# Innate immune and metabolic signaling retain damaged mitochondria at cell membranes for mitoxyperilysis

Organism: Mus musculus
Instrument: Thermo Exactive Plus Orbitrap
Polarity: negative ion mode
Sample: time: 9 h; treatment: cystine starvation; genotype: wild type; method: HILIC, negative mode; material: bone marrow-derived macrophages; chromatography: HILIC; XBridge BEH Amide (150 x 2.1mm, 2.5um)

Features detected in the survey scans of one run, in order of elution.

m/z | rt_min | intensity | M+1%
207.0099 | 15.68 | 5.3e5 | -
757.9878 | 15.68 | 5.3e5 | -
191.9950 | 15.68 | 5.3e5 | -
520.0061 | 15.68 | 4.8e5 | -
602.0101 | 15.68 | 4.7e5 | -
438.0038 | 15.68 | 4.5e5 | -
672.0857 | 15.68 | 3.6e5 | -
491.0692 | 15.68 | 3.6e5 | -
839.9927 | 15.68 | 3.3e5 | -
163.0398 | 15.68 | 2.2e5 | -
163.0613 | 15.71 | 7.0e5 | -
508.0785 | 15.71 | 5.3e5 | -
219.0454 | 15.71 | 5.1e5 | -
82.0031 | 15.71 | 4.5e5 | -
281.1139 | 15.71 | 3.5e5 | -
613.0698 | 15.71 | 2.0e5 | -
870.5443 | 15.71 | 1.7e5 | -
141.0403 | 15.71 | 1.6e5 | -
456.0083 | 15.71 | 1.6e5 | -
140.9923 | 15.71 | 8.2e4 | -
694.0694 | 15.75 | 1.0e6 | -
666.9504 | 15.75 | 4.2e5 | -
363.1173 | 15.75 | 3.5e5 | -
858.0768 | 15.75 | 2.7e5 | -
752.0287 | 15.75 | 2.1e5 | -
342.5672 | 15.75 | 2.1e5 | -
128.0048 | 15.75 | 1.7e5 | -
283.2640 | 15.75 | 1.7e5 | -
867.0266 | 15.79 | 1.0e6 | -
770.0836 | 15.79 | 8.0e5 | -
278.0620 | 15.79 | 7.4e5 | -
529.9873 | 15.79 | 5.0e5 | -
783.0292 | 15.79 | 4.7e5 | -
121.0295 | 15.79 | 3.8e5 | -
865.0332 | 15.79 | 3.5e5 | -
231.9783 | 15.79 | 3.2e5 | -
868.5276 | 15.79 | 2.1e5 | -
483.0447 | 15.79 | 1.8e5 | -
140.9855 | 15.79 | 6.9e4 | -
857.0014 | 15.83 | 7.3e5 | -
856.0080 | 15.83 | 5.5e5 | -
693.9966 | 15.83 | 4.4e5 | -
839.0501 | 15.83 | 2.2e5 | -
144.0246 | 15.83 | 2.2e5 | -
66.9162 | 15.83 | 7.3e4 | -
140.9991 | 15.86 | 5.2e5 | -
756.0438 | 15.86 | 3.4e5 | -
140.9724 | 15.86 | 2.9e5 | -
141.0606 | 15.86 | 2.6e5 | -
896.0041 | 15.86 | 2.2e5 | -
233.1545 | 15.86 | 1.8e5 | -
103.9566 | 15.86 | 1.7e5 | -
827.5242 | 15.86 | 1.7e5 | -
85.5945 | 15.86 | 1.5e5 | -
577.5504 | 15.86 | 1.4e5 | -
561.9908 | 15.86 | 8.5e4 | -
279.1196 | 15.90 | 3.5e5 | -
827.0232 | 15.90 | 3.5e5 | -
119.0349 | 15.90 | 1.8e5 | -
374.0056 | 15.90 | 1.6e5 | -
141.0636 | 15.90 | 1.3e5 | -
119.9728 | 15.90 | 8.7e4 | -
258.1456 | 15.94 | 9.1e5 | -
167.0211 | 15.94 | 7.0e5 | -
219.0985 | 15.94 | 6.9e5 | -
351.1150 | 15.94 | 5.3e5 | -
477.9870 | 15.94 | 4.7e5 | -
340.1490 | 15.94 | 4.5e5 | -
143.9912 | 15.94 | 3.9e5 | -
433.1178 | 15.94 | 3.6e5 | -
210.9280 | 15.94 | 3.1e5 | -
515.1203 | 15.94 | 2.8e5 | -
233.9787 | 15.94 | 2.5e5 | -
815.0015 | 15.94 | 2.1e5 | -
364.9859 | 15.94 | 1.7e5 | -
72.3213 | 15.94 | 1.7e5 | -
141.0368 | 15.94 | 1.6e5 | -
141.0504 | 15.94 | 9.3e4 | -
480.9844 | 15.98 | 8.5e5 | -
172.5377 | 15.98 | 4.2e5 | -
482.9798 | 15.98 | 3.6e5 | -
134.0472 | 15.98 | 2.5e5 | -
744.0181 | 15.98 | 2.5e5 | -
644.9930 | 15.98 | 1.8e5 | -
65.0839 | 15.98 | 1.7e5 | -
691.1899 | 15.98 | 1.7e5 | -
397.9846 | 15.98 | 1.6e5 | -
140.9937 | 15.98 | 1.0e5 | -
135.0300 | 15.98 | 7.2e4 | -
63.1685 | 15.98 | 6.8e4 | -
121.7287 | 15.98 | 5.9e4 | -
838.0476 | 16.02 | 1.2e6 | 53
213.0374 | 16.02 | 6.5e5 | -
797.5460 | 16.02 | 3.7e5 | -
826.5246 | 16.02 | 3.3e5 | -
141.0612 | 16.02 | 3.0e5 | -
62.1864 | 16.02 | 2.9e5 | -
124.0015 | 16.02 | 2.6e5 | -
800.0526 | 16.02 | 2.6e5 | -
345.0775 | 16.02 | 1.8e5 | -
80.9251 | 16.02 | 8.7e4 | -
417.0365 | 16.02 | 8.2e4 | -
67.6219 | 16.02 | 8.1e4 | -
511.0168 | 16.02 | 7.4e4 | -
826.0235 | 16.06 | 7.8e5 | -
785.0219 | 16.06 | 5.1e5 | -
179.0562 | 16.06 | 4.6e5 | -
398.9815 | 16.06 | 3.6e5 | -
155.0326 | 16.06 | 3.0e5 | -
97.0267 | 16.06 | 2.9e5 | -
316.9788 | 16.06 | 2.8e5 | -
99.0063 | 16.06 | 2.6e5 | -
858.0054 | 16.06 | 1.8e5 | -
879.5500 | 16.09 | 8.5e5 | -
234.9757 | 16.09 | 7.6e5 | -
141.0353 | 16.09 | 5.0e5 | -
327.0460 | 16.09 | 4.8e5 | -
236.9712 | 16.09 | 3.4e5 | -
140.9730 | 16.09 | 3.2e5 | -
724.9961 | 16.09 | 2.7e5 | -
119.0170 | 16.09 | 2.2e5 | -
219.0804 | 16.09 | 2.1e5 | -
545.1309 | 16.09 | 2.1e5 | -
319.0380 | 16.09 | 2.1e5 | -
401.0413 | 16.09 | 1.9e5 | -
140.9832 | 16.09 | 9.6e4 | -
91.6329 | 16.13 | 7.7e5 | -
341.1969 | 16.13 | 7.2e5 | -
787.0716 | 16.21 | 7.9e5 | -
543.0554 | 16.21 | 7.7e5 | -
869.0754 | 16.21 | 7.3e5 | -
707.0649 | 16.21 | 5.4e5 | -
68.3866 | 16.24 | 1.0e6 | -
461.0528 | 16.24 | 8.9e5 | -
237.1865 | 16.24 | 8.5e5 | -
306.0747 | 16.24 | 8.1e5 | -
625.0604 | 16.24 | 6.0e5 | -
237.0510 | 16.24 | 6.0e5 | -
302.0791 | 16.24 | 4.3e5 | -
639.1316 | 16.24 | 4.2e5 | -
259.0731 | 16.24 | 3.8e5 | -
81.9525 | 16.28 | 1.1e6 | -
136.0070 | 16.28 | 1.0e6 | -
379.0498 | 16.28 | 9.3e5 | -
387.0816 | 16.28 | 8.8e5 | -
719.1393 | 16.28 | 8.1e5 | -
322.0690 | 16.28 | 7.1e5 | -
106.9804 | 16.28 | 2.5e5 | -
649.1141 | 16.32 | 9.6e5 | -
91.6326 | 16.32 | 8.9e5 | -
269.1116 | 16.35 | 1.1e6 | -
253.0862 | 16.39 | 6.3e5 | -
171.1391 | 16.39 | 1.6e5 | -
140.9926 | 16.39 | 9.2e4 | -
701.0251 | 16.43 | 1.1e6 | -
554.0404 | 16.43 | 8.4e5 | -
857.0010 | 16.43 | 4.6e5 | -
785.0216 | 16.43 | 4.0e5 | -
867.5275 | 16.43 | 3.6e5 | -
856.0073 | 16.43 | 3.2e5 | -
611.9927 | 16.43 | 3.1e5 | -
231.9784 | 16.43 | 2.8e5 | -
115.0400 | 16.43 | 2.5e5 | -
316.9788 | 16.43 | 2.3e5 | -
420.9401 | 16.43 | 2.1e5 | -
483.0445 | 16.43 | 2.0e5 | -
880.5543 | 16.43 | 9.6e4 | -
210.9281 | 16.43 | 8.8e4 | -
141.0509 | 16.43 | 8.2e4 | -
337.0994 | 16.47 | 1.0e6 | -
205.0651 | 16.47 | 7.8e5 | -
287.0681 | 16.47 | 6.9e5 | -
259.1298 | 16.47 | 5.4e5 | -
501.1051 | 16.47 | 5.0e5 | -
381.1257 | 16.47 | 4.8e5 | -
479.9877 | 16.47 | 4.3e5 | -
82.0031 | 16.47 | 4.1e5 | -
308.0305 | 16.47 | 3.7e5 | -
141.0606 | 16.47 | 2.9e5 | -
463.1282 | 16.47 | 2.8e5 | -
236.9711 | 16.47 | 2.5e5 | -
301.1309 | 16.47 | 2.2e5 | -
395.9849 | 16.47 | 2.0e5 | -
214.0156 | 16.47 | 1.8e5 | -
644.9937 | 16.47 | 1.0e5 | -
513.1065 | 16.47 | 1.0e5 | -
140.9697 | 16.47 | 9.1e4 | -
187.1089 | 16.51 | 6.6e5 | -
258.1458 | 16.51 | 5.9e5 | -
453.0867 | 16.51 | 4.5e5 | -
340.1489 | 16.51 | 3.1e5 | -
233.9788 | 16.51 | 2.3e5 | -
882.0559 | 16.51 | 1.8e5 | -
140.0087 | 16.51 | 1.6e5 | -
283.9794 | 16.51 | 9.2e4 | -
129.0922 | 16.51 | 7.2e4 | -
269.1116 | 16.54 | 9.6e5 | -
285.1066 | 16.54 | 8.3e5 | -
314.9784 | 16.54 | 8.3e5 | -
642.9925 | 16.54 | 3.2e5 | -
140.9729 | 16.54 | 3.1e5 | -
374.0141 | 16.54 | 3.0e5 | -
584.9469 | 16.54 | 2.5e5 | -
103.9567 | 16.54 | 1.0e5 | -
838.0477 | 16.58 | 1.2e6 | 58
855.0046 | 16.58 | 1.2e6 | -
879.5504 | 16.58 | 9.2e5 | -
203.1037 | 16.58 | 8.8e5 | -
390.1282 | 16.58 | 8.3e5 | -
480.9843 | 16.58 | 8.1e5 | -
330.1073 | 16.58 | 5.9e5 | -
826.0226 | 16.58 | 5.0e5 | 56
797.5464 | 16.58 | 4.8e5 | -
482.9800 | 16.58 | 4.4e5 | -
140.9997 | 16.58 | 4.1e5 | -
562.9882 | 16.58 | 3.1e5 | -
398.9819 | 16.58 | 2.8e5 | -
826.5241 | 16.58 | 2.4e5 | 115
117.9759 | 16.58 | 2.1e5 | -
897.0038 | 16.58 | 1.8e5 | -
839.5520 | 16.58 | 1.7e5 | -
230.9799 | 16.58 | 9.7e4 | -
456.0083 | 16.58 | 8.3e4 | -
121.7287 | 16.58 | 7.2e4 | -
691.9999 | 16.62 | 7.8e5 | -
200.9726 | 16.62 | 6.5e5 | -
560.9878 | 16.62 | 4.8e5 | -
868.0264 | 16.62 | 3.1e5 | -
119.0169 | 16.62 | 2.9e5 | -
454.9403 | 16.62 | 1.9e5 | -
65.0839 | 16.62 | 1.8e5 | -
97.0268 | 16.62 | 1.7e5 | -
647.0512 | 16.62 | 1.1e5 | -
140.9914 | 16.62 | 9.8e4 | -
555.0427 | 16.62 | 8.7e4 | -
539.0198 | 16.62 | 8.3e4 | -
783.0293 | 16.66 | 4.1e5 | -
724.9963 | 16.66 | 2.2e5 | -
140.9983 | 16.66 | 2.1e5 | -
92.9279 | 16.66 | 8.2e4 | -
774.0039 | 16.70 | 4.0e5 | -
476.9891 | 16.70 | 1.7e5 | -
342.2000 | 16.70 | 1.6e5 | -
305.1633 | 16.70 | 7.4e4 | -
756.0437 | 16.74 | 2.9e5 | -
124.0015 | 16.74 | 2.9e5 | -
121.0295 | 16.74 | 2.5e5 | -
140.9825 | 16.74 | 7.5e4 | -
94.9250 | 16.74 | 6.9e4 | -
272.0184 | 16.78 | 1.2e6 | -
846.0446 | 16.78 | 6.6e5 | -
145.9654 | 16.78 | 4.6e5 | -
127.9965 | 16.78 | 2.9e5 | -
397.9847 | 16.78 | 1.5e5 | -
756.5451 | 16.78 | 1.0e5 | -
472.0362 | 16.82 | 6.9e5 | -
253.0862 | 16.82 | 6.3e5 | -
839.0500 | 16.82 | 3.3e5 | -
365.9824 | 16.82 | 2.5e5 | -
565.0482 | 16.82 | 1.7e5 | -
75.0084 | 16.82 | 1.7e5 | -
130.0873 | 16.82 | 8.9e4 | -
67.6219 | 16.82 | 8.5e4 | -
463.0127 | 16.82 | 8.2e4 | -
867.0256 | 16.86 | 6.3e5 | -
255.0959 | 16.86 | 3.6e5 | -
642.9920 | 16.86 | 3.5e5 | -
62.1864 | 16.86 | 3.1e5 | -
140.9981 | 16.86 | 3.0e5 | -
376.1125 | 16.86 | 2.1e5 | -
147.9465 | 16.86 | 1.9e5 | -
785.5228 | 16.86 | 9.0e4 | -
63.1686 | 16.86 | 5.9e4 | -
554.1081 | 16.89 | 8.8e5 | -
636.1125 | 16.89 | 7.9e5 | -
472.1043 | 16.89 | 7.3e5 | -
718.1160 | 16.89 | 5.9e5 | -
141.0350 | 16.89 | 5.7e5 | -
169.0119 | 16.89 | 4.8e5 | -
538.0499 | 16.89 | 4.7e5 | -
620.0553 | 16.89 | 4.6e5 | -
330.0806 | 16.89 | 4.4e5 | -
374.0450 | 16.89 | 3.8e5 | -
702.0600 | 16.89 | 3.6e5 | -
220.0828 | 16.89 | 3.3e5 | -
743.0348 | 16.89 | 3.3e5 | -
702.0281 | 16.89 | 3.2e5 | -
579.0275 | 16.89 | 3.2e5 | -
415.0205 | 16.89 | 3.1e5 | -
119.0350 | 16.89 | 3.0e5 | -
897.5032 | 16.89 | 2.3e5 | -
577.5505 | 16.89 | 1.8e5 | -
319.0388 | 16.89 | 1.8e5 | -
776.0006 | 16.89 | 1.7e5 | -
386.9472 | 16.89 | 1.6e5 | -
304.9680 | 16.89 | 1.3e5 | -
173.0932 | 16.93 | 3.1e5 | -
140.9729 | 16.93 | 3.0e5 | -
826.0708 | 16.97 | 1.2e6 | 21
255.2327 | 16.97 | 2.0e5 | -
264.0019 | 16.97 | 9.0e4 | -
198.0747 | 16.97 | 8.3e4 | -
405.0978 | 17.01 | 5.8e5 | -
651.1086 | 17.01 | 5.6e5 | 31
487.1008 | 17.01 | 5.2e5 | -
130.0509 | 17.01 | 5.0e5 | -
733.1123 | 17.01 | 4.8e5 | -
477.9872 | 17.01 | 3.7e5 | -
61.9878 | 17.01 | 3.1e5 | -
145.9989 | 17.01 | 2.7e5 | -
313.9813 | 17.01 | 2.1e5 | -
392.0083 | 17.01 | 1.7e5 | -
112.0516 | 17.05 | 1.1e6 | -
680.0418 | 17.05 | 9.5e5 | -
194.0547 | 17.05 | 8.5e5 | -
352.0270 | 17.05 | 7.6e5 | -
271.0907 | 17.05 | 6.4e5 | -
190.0180 | 17.05 | 6.1e5 | -
762.0458 | 17.05 | 5.9e5 | -
189.0880 | 17.05 | 5.3e5 | -
690.0705 | 17.05 | 3.1e5 | -
608.0649 | 17.05 | 2.3e5 | -
259.1297 | 17.05 | 2.1e5 | -
141.0402 | 17.05 | 7.3e4 | -
116.0717 | 17.05 | 6.9e4 | -
434.0300 | 17.08 | 1.1e6 | -
516.0323 | 17.08 | 9.9e5 | -
598.0364 | 17.08 | 9.6e5 | -
213.0624 | 17.08 | 7.0e5 | -
844.0498 | 17.08 | 3.9e5 | -
444.0589 | 17.08 | 3.2e5 | -
349.1492 | 17.08 | 3.1e5 | -
526.0612 | 17.08 | 2.8e5 | -
215.0397 | 17.08 | 9.0e4 | -
374.1696 | 17.12 | 9.3e5 | -
193.0651 | 17.12 | 5.6e5 | -
121.0295 | 17.12 | 2.4e5 | -
395.9849 | 17.12 | 1.9e5 | -
772.0746 | 17.12 | 1.4e5 | -
217.0031 | 17.12 | 9.3e4 | -
299.0059 | 17.12 | 7.4e4 | -
91.6325 | 17.16 | 7.1e5 | -
275.0679 | 17.16 | 2.9e5 | -
140.0085 | 17.16 | 1.7e5 | -
305.0798 | 17.16 | 9.0e4 | -
147.9465 | 17.16 | 8.2e4 | -
316.9788 | 17.16 | 8.2e4 | -
386.9434 | 17.16 | 8.1e4 | -
867.0258 | 17.20 | 5.5e5 | -
756.0437 | 17.20 | 3.5e5 | -
620.0250 | 17.20 | 2.5e5 | -
265.0746 | 17.20 | 2.4e5 | -
365.1351 | 17.20 | 2.2e5 | -
482.9796 | 17.20 | 2.1e5 | -
647.0525 | 17.20 | 1.6e5 | -
65.0839 | 17.20 | 1.5e5 | -
744.0167 | 17.20 | 9.3e4 | -
141.0450 | 17.20 | 7.1e4 | -
784.0318 | 17.20 | 7.0e4 | -
879.5506 | 17.24 | 8.3e5 | -
881.0536 | 17.24 | 8.3e5 | -
391.5713 | 17.24 | 7.2e5 | -
421.0816 | 17.24 | 6.5e5 | -
316.0394 | 17.24 | 4.3e5 | -
195.0510 | 17.24 | 4.3e5 | -
667.0920 | 17.24 | 3.4e5 | -
865.0331 | 17.24 | 2.7e5 | -
785.0207 | 17.24 | 2.5e5 | -
365.9824 | 17.24 | 2.5e5 | -
123.9021 | 17.24 | 1.7e5 | -
387.1078 | 17.24 | 8.6e4 | -
304.9663 | 17.24 | 8.4e4 | -
93.4756 | 17.24 | 8.1e4 | -
472.0037 | 17.24 | 7.8e4 | -
106.2712 | 17.24 | 5.3e4 | -
339.0786 | 17.27 | 7.5e5 | -
718.0485 | 17.27 | 6.5e5 | -
838.5496 | 17.27 | 6.0e5 | -
176.0096 | 17.27 | 5.5e5 | -
503.0843 | 17.27 | 5.0e5 | -
198.0496 | 17.27 | 4.7e5 | -
480.0008 | 17.27 | 3.0e5 | -
97.0268 | 17.27 | 2.0e5 | -
562.0043 | 17.27 | 1.8e5 | -
186.0385 | 17.27 | 9.5e4 | -
253.1304 | 17.31 | 9.7e5 | -
195.0435 | 17.31 | 7.5e5 | -
161.0566 | 17.31 | 5.8e5 | -
614.0485 | 17.31 | 5.6e5 | -
143.0235 | 17.31 | 3.2e5 | -
450.0407 | 17.31 | 2.9e5 | -
131.0462 | 17.31 | 2.8e5 | -
422.0185 | 17.31 | 2.4e5 | -
504.0212 | 17.31 | 2.3e5 | -
644.0085 | 17.31 | 2.3e5 | -
233.9916 | 17.31 | 1.9e5 | -
586.0247 | 17.31 | 1.7e5 | -
230.9799 | 17.31 | 9.0e4 | -
305.0809 | 17.31 | 8.3e4 | -
203.0286 | 17.31 | 6.9e4 | -
